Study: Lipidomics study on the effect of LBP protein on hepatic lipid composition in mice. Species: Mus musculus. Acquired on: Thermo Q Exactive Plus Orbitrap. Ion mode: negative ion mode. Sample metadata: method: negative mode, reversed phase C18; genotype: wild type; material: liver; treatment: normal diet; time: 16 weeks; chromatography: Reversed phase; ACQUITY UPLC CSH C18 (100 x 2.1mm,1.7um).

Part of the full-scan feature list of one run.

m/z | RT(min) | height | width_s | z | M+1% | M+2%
271.1533 | 13.04 | 3.6e4 | 37 | - | - | -
1049.6314 | 13.06 | 1.3e5 | 8 | - | - | -
835.6415 | 13.06 | 9.1e4 | 6 | - | - | -
971.6174 | 13.06 | 6.5e4 | 7 | - | - | -
712.8346 | 13.06 | 4.6e4 | 58 | - | - | -
430.8588 | 13.08 | 4.4e4 | 59 | - | - | -
209.1165 | 13.08 | 4.3e4 | 22 | - | - | -
430.9252 | 13.10 | 9.5e4 | 153 | - | - | -
301.5432 | 13.10 | 9.4e4 | 7 | - | - | -
300.9000 | 13.10 | 8.0e4 | 175 | - | - | -
396.8902 | 13.10 | 6.2e4 | 125 | - | - | -
858.6632 | 13.13 | 1.1e5 | 5 | - | - | -
223.9763 | 13.13 | 4.1e4 | 78 | - | - | -
264.7649 | 13.13 | 3.8e4 | 49 | - | - | -
650.7935 | 13.13 | 3.7e4 | 73 | - | - | -
860.7740 | 13.15 | 4.3e4 | 21 | - | - | -
538.8563 | 13.15 | 4.0e4 | 43 | - | - | -
498.8460 | 13.17 | 6.3e4 | 238 | - | - | -
802.8121 | 13.17 | 6.0e4 | 59 | - | - | -
594.8399 | 13.17 | 4.8e4 | 21 | - | - | -
719.4920 | 13.20 | 8.7e4 | 11 | 1 | 44 | -
630.8086 | 13.20 | 4.4e4 | 14 | - | - | -
458.8622 | 13.20 | 4.1e4 | 33 | - | - | -
256.8611 | 13.20 | 4.1e4 | 42 | - | - | -
310.8555 | 13.20 | 3.6e4 | 15 | - | - | -
493.8496 | 13.20 | 3.6e4 | 56 | - | - | -
380.7116 | 13.22 | 2.0e5 | 8 | - | - | -
639.8533 | 13.22 | 4.6e4 | 44 | - | - | -
672.7943 | 13.22 | 4.5e4 | 6 | - | - | -
233.9285 | 13.22 | 4.2e4 | 43 | - | - | -
792.5334 | 13.24 | 1.3e5 | 8 | 1 | 43 | -
710.6263 | 13.24 | 6.3e4 | 7 | 1 | 56 | -
700.5976 | 13.24 | 5.4e4 | 7 | - | - | -
560.8826 | 13.24 | 3.6e4 | 26 | - | - | -
587.6868 | 13.26 | 5.7e4 | 26 | - | - | -
668.5721 | 13.29 | 1.4e5 | 7 | - | - | -
766.5170 | 13.29 | 1.4e5 | 7 | - | - | -
684.6109 | 13.29 | 1.0e5 | 6 | - | - | -
695.5911 | 13.29 | 8.3e4 | 6 | - | - | -
614.8255 | 13.29 | 4.2e4 | 52 | - | - | -
540.9013 | 13.29 | 4.0e4 | 45 | - | - | -
674.5821 | 13.31 | 5.6e4 | 6 | - | - | -
264.9326 | 13.31 | 4.3e4 | 59 | - | - | -
271.1534 | 13.31 | 4.1e4 | 8 | - | - | -
537.0940 | 13.31 | 3.8e4 | 47 | - | - | -
250.9795 | 13.31 | 3.8e4 | 18 | - | - | -
640.8371 | 13.33 | 1.1e5 | 63 | - | - | -
215.0676 | 13.33 | 4.7e4 | 23 | - | - | -
502.8468 | 13.33 | 4.6e4 | 51 | - | - | -
682.8180 | 13.33 | 4.4e4 | 61 | - | - | -
459.8810 | 13.33 | 3.9e4 | 29 | - | - | -
652.5854 | 13.36 | 2.0e5 | 7 | 1 | 54 | -
368.8869 | 13.36 | 1.5e5 | 263 | - | - | -
642.5565 | 13.36 | 1.2e5 | 6 | - | - | -
669.5750 | 13.36 | 6.9e4 | 17 | - | - | -
227.1633 | 13.36 | 4.1e4 | 32 | - | - | -
247.8079 | 13.38 | 8.3e4 | 33 | - | - | -
586.6852 | 13.38 | 6.8e4 | 25 | - | - | -
215.0236 | 13.38 | 5.6e4 | 34 | - | - | -
249.8060 | 13.38 | 4.3e4 | 32 | - | - | -
249.1478 | 13.38 | 4.1e4 | 38 | - | - | -
764.5017 | 13.40 | 1.9e5 | 6 | - | - | -
682.5957 | 13.40 | 9.6e4 | 7 | - | - | -
832.6395 | 13.40 | 8.0e4 | 5 | - | - | -
672.5668 | 13.40 | 7.7e4 | 5 | - | - | -
283.1531 | 13.40 | 3.9e4 | 19 | - | - | -
380.8605 | 13.40 | 3.9e4 | 59 | - | - | -
608.8889 | 13.40 | 3.8e4 | 11 | - | - | -
925.5798 | 13.40 | 3.8e4 | 5 | - | - | -
842.6678 | 13.43 | 2.5e5 | 7 | 1 | 56 | -
272.8335 | 13.45 | 4.7e4 | 120 | - | - | -
527.3556 | 13.45 | 4.5e4 | 186 | - | - | -
672.7912 | 13.45 | 4.0e4 | 15 | - | - | -
761.5100 | 13.47 | 8.6e4 | 5 | - | - | -
792.8556 | 13.47 | 5.9e4 | 58 | - | - | -
454.8439 | 13.47 | 4.9e4 | 61 | - | - | -
582.8055 | 13.47 | 4.5e4 | 96 | - | - | -
678.6000 | 13.49 | 1.2e5 | 7 | 1 | 40 | -
1018.7361 | 13.49 | 8.0e4 | 6 | - | - | -
318.8694 | 13.49 | 3.8e4 | 26 | - | - | -
324.8482 | 13.49 | 3.7e4 | 55 | - | - | -
396.8483 | 13.49 | 3.7e4 | 17 | - | - | -
406.8780 | 13.52 | 5.9e4 | 239 | - | - | -
475.8836 | 13.52 | 5.0e4 | 101 | - | - | -
350.1231 | 13.52 | 4.5e4 | 77 | - | - | -
275.1482 | 13.54 | 4.0e4 | 74 | - | - | -
271.1533 | 13.54 | 4.0e4 | 12 | - | - | -
506.3321 | 13.54 | 3.7e4 | 16 | - | - | -
324.9060 | 13.54 | 3.7e4 | 10 | - | - | -
917.6447 | 13.56 | 1.7e5 | 8 | 1 | 60 | 52
402.8823 | 13.56 | 1.3e5 | 280 | - | - | -
989.6434 | 13.56 | 1.2e5 | 7 | 1 | 56 | -
799.6601 | 13.56 | 1.0e5 | 6 | - | - | -
1199.6202 | 13.56 | 1.0e5 | 7 | 1 | 95 | -
941.5927 | 13.56 | 9.0e4 | 7 | - | - | -
1005.6152 | 13.56 | 8.3e4 | 7 | - | - | -
1121.6048 | 13.56 | 7.6e4 | 7 | 1 | 72 | -
1055.6193 | 13.56 | 6.8e4 | 5 | - | - | -
1001.6146 | 13.56 | 5.4e4 | 8 | - | - | -
249.8060 | 13.56 | 5.3e4 | 12 | - | - | -
